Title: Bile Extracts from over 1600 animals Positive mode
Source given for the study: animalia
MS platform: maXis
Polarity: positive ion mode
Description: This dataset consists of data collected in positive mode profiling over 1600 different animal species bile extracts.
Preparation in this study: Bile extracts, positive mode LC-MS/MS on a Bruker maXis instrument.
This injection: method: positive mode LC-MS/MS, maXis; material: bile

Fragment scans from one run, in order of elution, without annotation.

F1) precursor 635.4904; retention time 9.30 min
mz,intensity
158.9660,5
186.0796,4
226.9197,6
226.9519,52
294.8540,4
294.9439,7
353.1657,5
353.2067,7
353.2334,13
633.4109,5
633.4645,7
633.4927,8
633.5423,11
635.4872,100

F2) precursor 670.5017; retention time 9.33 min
mz,intensity
200.9560,10
216.9172,4
226.9516,9
270.9601,4
385.2364,5
446.1825,4
446.2415,16
447.2549,4
558.3699,46
559.3914,20
629.3561,4
667.4925,9
668.5115,5
670.4985,100

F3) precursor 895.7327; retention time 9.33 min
mz,intensity
164.9191,7
207.1677,7
226.9530,25
317.2106,24
319.2149,8
321.2353,15
352.8883,14
362.9187,8
577.5275,7
611.4700,14
613.4940,8
639.5033,10
641.4977,18
895.7410,100

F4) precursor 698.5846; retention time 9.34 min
mz,intensity
158.9674,4
200.9547,5
218.9192,2
226.9494,7
264.2496,4
282.2774,3
311.2787,2
360.8661,3
413.2688,2
560.4968,2
561.2816,3
696.4056,2
696.5618,2
698.5856,100

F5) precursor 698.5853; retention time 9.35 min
mz,intensity
158.9674,3
184.0763,2
200.9528,4
226.9545,6
255.2198,2
264.2693,6
265.2692,2
282.2782,2
326.8794,2
412.2682,2
560.4943,7
561.5328,2
696.5328,2
698.5883,100

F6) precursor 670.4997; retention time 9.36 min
mz,intensity
158.9608,18
164.9207,8
200.9503,30
226.9444,13
325.2060,9
385.2221,20
386.2391,11
446.2300,16
558.3831,41
559.3862,10
667.4860,30
668.4351,11
668.5093,33
670.5005,100

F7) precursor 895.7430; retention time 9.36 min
mz,intensity
200.9502,9
216.9259,8
226.9528,32
317.2088,34
318.2042,8
319.2208,8
321.2398,16
352.9011,8
611.4711,11
613.4551,8
639.4822,8
640.4943,11
893.7277,9
895.7357,100

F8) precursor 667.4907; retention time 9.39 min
mz,intensity
134.9971,10
158.9624,23
200.9511,33
216.9231,10
225.1653,9
226.9274,15
226.9535,38
311.2922,26
385.2290,37
558.3231,12
607.4318,11
607.4708,9
665.4634,13
667.4852,100

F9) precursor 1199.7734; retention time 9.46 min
mz,intensity
146.9829,1
219.1472,1
226.9526,3
362.9230,3
498.8998,1
675.3443,1
1183.6327,1
1197.7705,2
1199.7810,100

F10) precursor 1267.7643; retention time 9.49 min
mz,intensity
208.9559,6
226.9508,5
1197.7415,5
1199.5439,8
1199.6349,7
1199.7146,33
1199.7831,100
1200.6257,6
1200.7979,71
1201.5885,5
1201.7920,27
1202.7212,6
1202.8062,10
1203.8186,5

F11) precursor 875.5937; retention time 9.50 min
mz,intensity
146.9821,24
305.1020,24
323.1141,63
362.1548,14
379.1683,14
626.5060,13
627.5295,18
749.5040,18
808.6014,24
810.6101,25
815.5716,15
872.6132,48
873.6264,46
875.5877,100

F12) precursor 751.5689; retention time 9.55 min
mz,intensity
158.9644,2
184.0705,2
203.1760,1
216.9239,3
226.9524,3
411.2670,2
430.9142,2
469.2646,2
469.3130,8
470.3195,2
710.5400,2
748.5132,2
749.5249,3
751.5663,100

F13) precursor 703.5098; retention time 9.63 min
mz,intensity
158.9636,6
184.0713,4
226.9498,18
322.1512,2
362.9291,2
367.1110,2
479.1664,2
479.2585,7
480.2614,3
591.3774,23
592.3885,11
593.3733,3
637.5119,2
703.5106,100

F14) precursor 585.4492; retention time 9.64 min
mz,intensity
135.0003,4
158.9646,6
175.0133,4
175.0298,5
176.0650,5
216.9228,5
226.9520,10
244.9751,5
529.2632,5
529.3900,14
583.9287,5
585.4417,100

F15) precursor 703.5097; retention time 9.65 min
mz,intensity
158.9617,4
184.0719,2
226.9505,18
245.1273,2
367.1413,2
461.2450,2
479.2551,7
480.2577,2
535.2889,2
591.3830,25
592.3148,2
592.3857,11
593.3657,2
703.5084,100

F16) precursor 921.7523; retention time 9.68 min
mz,intensity
226.9529,3
317.2063,51
318.2003,6
319.2283,4
637.4293,5
637.4784,10
638.4984,5
639.4909,11
640.4899,5
641.5153,4
917.6737,4
918.6754,5
919.6757,3
921.7449,100

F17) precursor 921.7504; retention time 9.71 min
mz,intensity
226.9498,5
277.2159,3
317.1651,9
317.2060,36
318.2090,9
319.2268,9
637.4794,13
638.4799,4
639.5004,11
640.4915,5
641.5207,4
784.5898,3
918.6827,3
921.7506,100

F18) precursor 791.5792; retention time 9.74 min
mz,intensity
184.0731,100
185.0762,11
186.0805,3
216.9219,4
226.9496,10
244.9792,3
279.0762,4
297.0874,5
723.5095,4
723.5883,16
724.5887,10
725.5859,3
788.6007,4
789.5662,7

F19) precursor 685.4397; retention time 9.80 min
mz,intensity
135.0017,2
149.9045,1
158.9692,1
200.9544,1
216.9159,2
218.9217,1
226.9443,2
256.2223,1
551.2960,1
561.2603,1
642.3948,1
683.4800,1
683.5358,1
685.4366,100

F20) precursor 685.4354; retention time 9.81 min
mz,intensity
685.1593,1
685.4343,100

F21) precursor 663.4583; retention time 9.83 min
mz,intensity
226.9512,7
383.1215,9
439.1906,30
440.2127,7
495.2650,100
496.2753,29
551.2458,6
551.3174,49
552.3325,15
607.3891,15
608.3944,12
661.4539,5
661.5091,5
663.4497,7

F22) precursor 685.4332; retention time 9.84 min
mz,intensity
685.4333,100

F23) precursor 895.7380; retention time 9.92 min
mz,intensity
158.9635,9
216.9240,23
226.9530,35
293.2089,10
317.2077,41
318.2079,13
319.2222,12
321.2429,11
336.9199,12
352.8994,16
611.4788,11
612.4606,8
639.4948,27
895.7415,100

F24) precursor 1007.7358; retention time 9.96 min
mz,intensity
158.9560,6
226.9493,25
309.2752,8
336.9285,6
362.8993,5
377.1394,7
396.9238,4
808.5748,6
1003.6855,5
1003.8455,5
1004.6374,4
1004.7005,5
1005.6940,7
1007.7361,100

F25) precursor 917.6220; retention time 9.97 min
mz,intensity
135.0031,13
146.9862,24
226.9504,42
270.9633,14
317.2053,53
351.0997,22
637.4875,31
639.4930,17
782.5883,14
913.7766,14
914.6132,12
914.6833,16
915.6811,28
917.6317,100

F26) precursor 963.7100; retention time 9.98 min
mz,intensity
158.9630,6
216.9174,6
226.9483,16
338.9715,4
352.8929,9
362.9254,5
420.8586,4
420.8891,7
422.8856,6
430.9189,8
488.8582,3
895.7496,4
896.7007,3
963.7085,100

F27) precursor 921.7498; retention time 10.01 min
mz,intensity
226.9527,13
317.2068,38
318.2091,11
319.2216,7
637.4745,14
638.4921,5
639.4846,6
640.4946,5
784.5838,5
917.6548,8
918.6420,11
919.5782,11
919.6708,40
921.7468,100

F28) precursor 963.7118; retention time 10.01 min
mz,intensity
158.9629,6
200.9562,10
216.9214,12
226.9521,19
294.9346,6
309.2724,4
352.9012,5
362.9218,6
420.8786,9
897.6638,6
897.7629,10
960.6382,5
960.8367,4
963.7177,100

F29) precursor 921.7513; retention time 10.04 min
mz,intensity
226.9511,8
317.2043,23
318.2125,5
319.2196,4
321.2357,3
637.4853,11
638.4796,5
639.4911,9
640.5056,4
917.6222,5
918.6147,5
919.5163,4
919.6798,73
921.7516,100

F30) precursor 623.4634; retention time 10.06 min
mz,intensity
201.1597,28
216.9229,80
226.9518,100
311.2924,29
331.9552,28
369.2466,47
415.9814,35
455.9842,45
477.9768,32
540.0032,75
558.0051,34
563.4365,34
621.9336,35
623.4675,56

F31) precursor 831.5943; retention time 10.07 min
mz,intensity
135.0033,9
146.9836,6
158.9634,21
200.9467,6
216.9233,8
226.9501,32
285.0785,6
352.8740,5
719.4645,17
720.4688,8
773.4830,6
773.5192,6
776.5785,6
831.5911,100

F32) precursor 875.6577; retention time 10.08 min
mz,intensity
135.0036,7
146.9790,11
158.9666,15
200.9503,5
226.9434,18
270.9738,6
625.5187,8
749.5228,6
751.5203,5
808.5756,11
809.5605,5
810.5964,12
811.6072,5
875.6613,100

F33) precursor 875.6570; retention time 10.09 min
mz,intensity
146.9634,5
146.9824,17
158.9661,14
200.9520,8
226.9497,11
270.9813,11
430.8583,5
625.5067,8
627.5133,7
749.5087,9
751.5297,11
808.5782,13
810.5936,9
875.6564,100

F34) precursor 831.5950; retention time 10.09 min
mz,intensity
200.9556,8
216.9189,10
218.9186,7
226.9532,31
301.2150,6
341.2168,5
352.9098,4
362.9210,10
364.8997,5
420.8903,8
649.5211,4
719.4648,15
720.4703,6
831.5947,100

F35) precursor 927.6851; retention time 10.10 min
mz,intensity
158.9551,6
226.9490,30
244.9708,6
270.9745,8
321.2475,9
323.1131,7
430.8785,6
603.5450,6
641.5120,7
923.6469,6
923.7673,27
924.7597,36
925.7000,100
925.7809,36

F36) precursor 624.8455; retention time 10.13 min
mz,intensity
158.9663,7
200.9472,6
216.9210,13
218.9208,9
226.9516,27
311.2924,6
331.9487,7
340.3586,6
475.9836,6
540.0085,15
558.0193,8
621.9420,10
622.0300,100
623.0312,20

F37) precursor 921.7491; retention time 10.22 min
mz,intensity
146.9805,7
226.9541,11
317.2077,40
319.2185,5
378.9115,6
627.5156,5
637.4850,11
639.4973,7
640.4808,5
641.5203,8
855.7593,5
919.6155,5
919.6837,6
921.7533,100

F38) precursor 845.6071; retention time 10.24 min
mz,intensity
135.0083,9
200.9504,8
226.9497,13
279.0847,22
297.0950,39
336.9087,7
733.4850,7
734.4955,7
785.5895,14
842.5795,10
842.6425,13
843.6219,9
843.6534,11
845.6152,100

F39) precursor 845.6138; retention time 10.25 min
mz,intensity
146.9808,7
200.9450,12
207.0116,8
207.1076,9
226.9497,22
235.0970,9
279.0837,18
297.0975,36
305.1698,7
733.4958,9
785.5915,24
842.6487,13
843.6506,20
845.6103,100

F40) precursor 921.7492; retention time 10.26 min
mz,intensity
146.9827,5
226.9543,10
270.9847,7
317.2083,25
318.2098,6
605.5502,4
637.4706,5
638.4858,4
639.4991,14
640.5011,6
855.6774,5
855.7383,14
919.6822,4
921.7468,100

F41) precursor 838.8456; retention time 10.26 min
mz,intensity
146.9747,9
158.9572,6
184.0741,20
200.9540,6
226.9489,100
279.0831,7
294.9344,14
362.9276,27
430.8904,9
498.8800,5
498.9177,6
654.5706,7
655.6161,7
778.6217,18

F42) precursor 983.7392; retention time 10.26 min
mz,intensity
158.9572,9
184.8779,6
200.9521,14
226.9506,36
362.9270,9
379.2767,6
599.5051,6
782.5189,7
782.5514,7
784.5841,7
911.7491,7
980.7975,8
981.8153,20
983.7500,100

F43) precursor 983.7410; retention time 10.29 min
mz,intensity
158.9630,6
216.9237,7
226.9498,22
270.9720,4
362.9319,4
379.2752,4
781.5619,5
782.5519,10
979.7938,5
980.8566,6
981.6760,5
981.7292,14
981.8054,21
983.7407,100

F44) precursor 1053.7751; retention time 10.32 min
mz,intensity
158.9560,6
216.9212,6
226.9473,33
309.2417,6
310.2837,8
362.9198,9
404.9154,6
413.2665,6
438.1649,7
782.5367,7
782.5807,6
785.5449,7
1051.8530,7
1053.7769,100

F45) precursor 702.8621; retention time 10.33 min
mz,intensity
158.9186,3
158.9637,19
162.0560,4
184.0804,3
226.9514,100
227.9434,5
294.9399,9
362.9266,11
369.2411,4
430.8990,7
641.4960,3
699.5640,4
700.5231,3
700.5910,7

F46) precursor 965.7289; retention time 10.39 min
mz,intensity
216.9231,3
226.9482,11
310.2818,3
352.8985,3
363.9309,2
420.8817,4
430.9029,3
566.9093,2
826.6654,2
842.6932,2
897.7582,5
899.7662,5
900.7922,3
965.7224,100

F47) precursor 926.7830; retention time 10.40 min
mz,intensity
158.9615,27
216.9165,15
226.9539,49
317.2011,15
321.2382,29
349.2677,18
855.7484,38
856.7409,35
857.6771,15
922.7047,24
922.7538,39
923.7676,64
924.7686,52
926.7812,100

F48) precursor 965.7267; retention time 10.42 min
mz,intensity
216.9229,2
226.9536,6
309.2689,5
310.2814,2
352.8961,3
420.8786,3
422.8778,2
825.7137,2
826.7015,3
897.7478,3
899.7294,3
900.7289,3
900.7745,2
965.7260,100

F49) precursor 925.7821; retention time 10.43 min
mz,intensity
226.9450,19
317.2051,13
321.2318,8
352.8975,8
577.5187,9
639.4874,11
855.7404,43
856.7535,23
921.6830,66
921.7407,42
922.7001,81
923.6450,21
923.7512,60
925.7687,100

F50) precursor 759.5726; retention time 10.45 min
mz,intensity
158.9606,2
184.0747,28
185.0779,3
216.9225,6
226.9485,10
352.9015,3
362.9060,2
405.1800,2
535.3253,9
536.3286,2
647.2812,3
647.4488,29
648.4396,8
759.5660,100

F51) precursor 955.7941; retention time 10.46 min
mz,intensity
135.0016,5
158.9628,6
226.9554,14
270.9769,9
352.2450,5
379.2847,13
673.5346,6
697.5264,6
699.5564,9
951.7907,6
952.7772,8
952.8286,7
953.7654,14
955.7833,100

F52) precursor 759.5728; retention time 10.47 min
mz,intensity
158.9627,2
184.0716,21
185.0760,2
216.9262,5
226.9531,5
352.8835,2
535.3306,5
536.2997,3
536.3461,2
647.2963,2
647.4501,24
648.4551,11
649.4436,2
759.5741,100

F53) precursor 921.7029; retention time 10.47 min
mz,intensity
158.9626,4
226.9125,2
226.9345,4
317.2098,10
321.2412,5
362.9300,2
575.4244,2
599.4946,2
639.4881,2
725.5142,3
855.7406,11
856.7198,5
857.7427,2
921.6985,100

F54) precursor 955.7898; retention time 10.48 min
mz,intensity
226.9515,9
270.9836,7
349.2382,5
377.2697,6
379.2620,10
380.2545,5
673.5402,6
699.5478,11
704.6124,5
951.7901,5
952.7885,9
952.8208,12
953.7967,23
955.7950,100

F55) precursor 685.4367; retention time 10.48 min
mz,intensity
130.0902,6
216.9161,8
226.9559,11
270.9621,6
293.9250,6
439.2300,6
685.4365,100

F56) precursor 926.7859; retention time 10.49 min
mz,intensity
158.9647,14
226.9508,34
317.2088,12
321.2397,15
349.2798,16
641.5150,15
643.5245,12
855.7320,49
856.7474,42
857.7482,14
922.7037,93
923.7344,90
924.7711,54
926.7849,100

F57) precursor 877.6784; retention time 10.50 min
mz,intensity
146.9801,9
200.9500,9
226.9580,6
268.9349,4
270.9747,5
603.5391,4
627.5134,9
749.5050,4
751.5247,4
808.5324,4
808.5847,6
810.5875,10
811.6005,5
877.6815,100

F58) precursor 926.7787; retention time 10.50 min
mz,intensity
319.2126,12
321.2289,14
641.4785,15
643.5306,12
855.7284,29
856.6780,17
856.7519,24
857.7440,13
922.7167,54
923.7098,35
923.7701,44
924.7286,31
924.7623,31
926.7795,100

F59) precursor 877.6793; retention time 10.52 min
mz,intensity
146.9828,9
200.9474,6
226.9537,4
270.9837,3
625.5376,3
627.5299,4
751.5280,6
808.5760,6
809.5854,3
810.6063,9
811.5253,2
811.5773,2
811.6172,4
877.6782,100

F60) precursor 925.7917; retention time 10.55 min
mz,intensity
226.9543,12
317.2064,14
321.2438,11
349.2609,8
599.4999,9
641.5140,10
643.5220,9
799.6860,8
855.7425,32
856.7537,22
921.7053,26
922.7448,27
923.7708,39
925.7908,100
